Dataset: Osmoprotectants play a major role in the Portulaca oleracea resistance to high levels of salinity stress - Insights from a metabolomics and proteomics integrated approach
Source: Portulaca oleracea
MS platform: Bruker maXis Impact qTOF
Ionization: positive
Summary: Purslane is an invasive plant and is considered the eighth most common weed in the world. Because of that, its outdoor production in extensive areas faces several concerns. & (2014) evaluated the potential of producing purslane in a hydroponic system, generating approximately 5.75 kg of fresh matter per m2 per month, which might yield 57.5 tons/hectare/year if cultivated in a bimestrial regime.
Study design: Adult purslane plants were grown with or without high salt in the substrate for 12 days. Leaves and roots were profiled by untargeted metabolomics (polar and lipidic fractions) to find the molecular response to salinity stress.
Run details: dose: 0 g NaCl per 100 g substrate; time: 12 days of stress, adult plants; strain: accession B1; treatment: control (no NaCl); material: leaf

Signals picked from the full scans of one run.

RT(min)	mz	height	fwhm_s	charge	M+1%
17.10	162.0	5.8e4	3	1	5
17.10	224.1	3.9e4	2	-	-
17.10	146.0	3.1e4	2	-	-
17.10	164.0	2.4e4	2	1	6
17.10	187.0	2.0e4	2	1	11
17.10	141.0	1.3e4	2	-	-
17.10	309.9	1.1e4	2	1	18
17.10	291.9	9.7e3	2	-	-
17.10	140.0	8.8e3	2	-	-
17.10	149.0	8.3e3	3	-	-
17.10	293.9	7.1e3	1	-	-
17.10	311.9	7.1e3	2	-	-
17.10	268.9	5.6e3	2	-	-
17.10	270.9	4.6e3	1	-	-
17.10	252.9	4.2e3	2	-	-
17.10	250.9	4.1e3	2	-	-
17.10	142.0	4.0e3	2	-	-
17.10	332.9	3.8e3	2	-	-
17.10	128.0	3.4e3	3	-	-
17.10	172.0	3.2e3	4	-	-
17.10	97.0	2.6e5	2	-	-
17.10	88.0	2.4e5	3	-	-
17.10	108.5	1.6e5	3	-	-
17.10	89.0	1.0e5	2	1	14
17.10	98.0	9.6e4	2	1	2
17.10	100.5	9.5e4	2	1	13
17.10	109.5	5.5e4	3	1	15
17.10	111.0	4.7e4	3	-	-
17.10	79.0	3.9e4	2	-	-
17.10	134.0	2.1e4	3	1	8
17.10	112.0	1.7e4	2	-	-
17.10	118.0	1.7e4	2	-	-
17.10	90.5	1.6e4	2	-	-
17.10	80.0	1.5e4	2	-	-
17.10	97.5	1.1e4	3	-	-
17.10	96.5	1.1e4	1	-	-
17.10	109.0	1.0e4	3	-	-
17.10	119.0	7.7e3	2	-	-
17.10	141.0	7.4e3	3	-	-
17.10	136.0	7.0e3	2	-	-
17.10	120.0	6.8e3	2	-	-
17.10	89.5	6.7e3	3	-	-
17.10	110.0	6.3e3	5	-	-
17.10	106.5	3.9e3	3	-	-
17.10	120.0	3.8e3	3	-	-
17.10	112.5	3.6e3	2	-	-
17.10	126.0	3.5e3	2	-	-
17.11	116.0	4.2e4	2	-	-
17.11	106.0	4.1e4	3	-	-
17.11	117.0	2.3e4	2	-	-
17.11	107.0	1.7e4	3	-	-
17.11	139.0	1.6e4	3	-	-
17.11	99.0	1.3e4	3	-	-
17.11	88.5	1.2e4	3	-	-
17.11	87.5	9.1e3	2	-	-
17.11	105.0	8.7e3	3	-	-
17.11	183.0	8.2e3	6	-	-
17.11	84.0	7.6e3	2	-	-
17.11	96.0	7.4e3	3	-	-
17.11	93.0	7.2e3	3	-	-
17.11	91.5	7.0e3	2	-	-
17.11	171.0	6.1e3	3	-	-
17.11	117.5	5.9e3	3	-	-
17.11	143.0	5.9e3	2	-	-
17.11	79.0	5.3e3	2	-	-
17.11	127.0	5.2e3	3	-	-
17.11	125.0	4.5e3	3	-	-
17.11	85.0	3.9e3	3	-	-
17.11	161.0	3.9e3	2	-	-
17.11	151.0	3.8e3	3	-	-
17.11	218.0	3.7e3	5	-	-
17.11	143.0	3.5e3	7	-	-
17.11	86.5	1.4e4	3	-	-
17.11	201.0	1.2e4	6	1	23
17.11	140.0	7.8e3	4	-	-
17.11	76.0	4.6e3	2	-	-
17.11	154.0	4.4e3	5	-	-
17.11	108.0	4.4e3	2	-	-
17.11	85.0	3.8e3	2	-	-
17.11	115.0	3.3e3	4	-	-
17.12	155.0	1.1e4	4	-	-
17.12	173.0	6.4e3	2	-	-
17.12	95.0	4.7e3	22	-	-
17.12	145.0	4.6e3	5	-	-
17.12	119.0	5.8e3	2	-	-
17.12	126.0	5.1e3	3	-	-
17.14	141.0	1.3e4	5	-	-
17.15	183.0	5.4e3	10	-	-
17.15	202.0	3.7e3	7	-	-
17.15	87.0	1.4e5	20	-	-
17.15	178.0	3.3e3	2	-	-
17.16	86.0	8.4e3	19	-	-
17.17	95.5	5.9e3	23	-	-
17.18	98.5	5.3e4	20	-	-
17.18	236.0	5.3e3	4	1	24
17.19	114.0	2.3e4	24	-	-
17.19	132.0	1.5e4	8	-	-
17.19	118.1	7.5e3	3	-	-
17.20	78.0	1.3e4	13	-	-
17.20	105.0	3.8e3	20	-	-
17.20	142.0	3.6e4	29	-	-
17.20	83.0	3.4e3	10	-	-
17.21	87.5	8.1e3	22	-	-
17.21	220.0	4.9e3	5	-	-
17.22	159.0	1.1e4	8	-	-
17.22	96.0	5.4e4	27	-	-
17.22	264.9	4.3e3	8	-	-
17.23	219.0	4.4e3	7	-	-
17.23	107.5	3.5e3	22	-	-
17.24	218.0	1.0e4	7	-	-
17.24	107.0	8.1e3	2	-	-
17.24	305.9	4.8e3	7	-	-
17.25	159.0	1.1e4	6	-	-
17.25	276.9	3.7e3	3	-	-
17.25	160.0	2.4e4	25	1	6
17.25	129.0	4.3e3	29	-	-
17.26	132.0	1.4e4	19	-	-
17.26	177.0	1.1e4	36	-	-
17.26	219.0	4.5e3	2	-	-
17.27	107.0	7.6e3	9	-	-
17.28	218.0	1.1e4	4	-	-
17.28	173.0	5.9e3	3	-	-
17.28	219.0	4.4e3	3	-	-
17.29	131.9	1.1e4	3	-	-
17.29	149.9	6.2e3	4	-	-
17.30	90.9	4.4e3	21	-	-
17.30	118.1	7.8e3	2	-	-
17.30	133.9	4.6e3	3	-	-
17.31	131.0	4.0e3	11	-	-
17.32	236.0	7.9e3	33	-	-
17.33	219.0	4.3e3	2	-	-
17.33	218.0	1.1e4	1	-	-
17.33	205.0	5.4e3	40	-	-
17.36	259.9	3.2e3	7	-	-
17.36	204.0	3.6e3	3	-	-
17.37	186.0	1.8e4	36	-	-
17.37	218.0	1.2e4	6	-	-
17.37	178.0	3.6e3	31	-	-
17.38	118.1	6.9e3	7	-	-
17.38	204.0	3.3e3	25	-	-
17.38	159.0	1.1e4	26	-	-
17.40	135.9	4.1e3	30	-	-
17.40	201.0	9.0e3	20	-	-
17.40	183.0	3.4e3	14	-	-
17.41	238.0	5.5e3	38	-	-
17.41	203.0	1.6e4	39	-	-
17.41	131.0	4.5e3	8	-	-
17.43	107.0	7.0e3	18	-	-
17.43	219.0	4.5e3	22	-	-
17.45	172.0	3.4e3	2	-	-
17.45	220.0	7.7e3	36	-	-
17.49	131.0	4.7e3	13	-	-
17.51	201.0	6.9e3	2	-	-
17.53	201.0	6.9e3	2	-	-
17.58	84.1	7.2e3	65	-	-
17.63	132.0	7.3e3	16	-	-
17.67	201.0	5.2e3	2	-	-
17.71	201.0	4.3e3	17	-	-
